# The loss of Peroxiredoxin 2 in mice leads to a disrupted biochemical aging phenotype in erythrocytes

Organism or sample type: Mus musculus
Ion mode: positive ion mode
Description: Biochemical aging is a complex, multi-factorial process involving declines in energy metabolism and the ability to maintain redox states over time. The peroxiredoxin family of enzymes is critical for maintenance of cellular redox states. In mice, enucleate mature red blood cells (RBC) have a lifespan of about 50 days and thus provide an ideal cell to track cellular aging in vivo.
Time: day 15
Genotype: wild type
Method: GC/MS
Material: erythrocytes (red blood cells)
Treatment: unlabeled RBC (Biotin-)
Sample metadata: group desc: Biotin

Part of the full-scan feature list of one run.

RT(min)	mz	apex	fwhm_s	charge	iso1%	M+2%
13.90	283.2	1.0e5	2	-	-	-
13.90	131.0	6.7e4	3	-	-	-
13.91	72.4	1.5e5	3	-	-	-
13.91	295.3	6.2e4	1	-	-	-
13.91	265.2	6.4e4	1	-	-	-
13.92	429.3	8.3e4	2	1	44	-
13.92	282.8	1.0e5	2	-	-	-
13.95	280.7	1.7e5	4	-	-	-
13.95	192.2	8.0e4	3	-	-	-
13.95	223.1	6.6e4	1	-	-	-
13.95	325.1	6.7e4	2	-	-	-
13.95	57.2	6.2e4	1	-	-	-
13.95	430.1	6.2e4	1	-	-	-
13.96	299.1	1.0e5	3	-	-	-
13.96	93.1	6.2e4	1	-	-	-
13.97	95.2	6.2e4	2	-	-	-
13.97	210.2	6.1e4	2	-	-	-
13.98	72.4	1.5e5	2	-	-	-
13.98	249.0	7.5e4	1	-	-	-
13.98	179.2	6.2e4	1	-	-	-
13.98	148.1	1.2e5	3	-	-	-
13.98	355.2	9.6e4	2	-	-	-
13.98	117.0	6.2e4	1	-	-	-
13.99	77.0	8.1e4	2	-	-	-
13.99	132.6	8.8e4	1	-	-	-
14.00	177.0	9.3e4	1	-	-	-
14.00	204.6	6.5e4	1	-	-	-
14.00	343.1	7.2e4	1	1	37	-
14.00	72.3	1.2e5	4	-	-	-
14.01	251.0	8.2e4	1	-	-	-
14.01	206.5	2.4e5	1	-	-	-
14.01	146.6	1.7e5	1	-	-	-
14.02	280.2	6.9e4	1	-	-	-
14.02	131.2	6.4e4	4	-	-	-
14.02	192.1	6.5e4	4	-	-	-
14.03	192.7	6.4e4	2	-	-	-
14.03	193.1	1.5e5	3	-	-	-
14.03	282.1	1.5e5	5	-	-	-
14.04	343.2	6.2e4	1	-	-	-
14.05	59.1	7.0e4	3	-	-	-
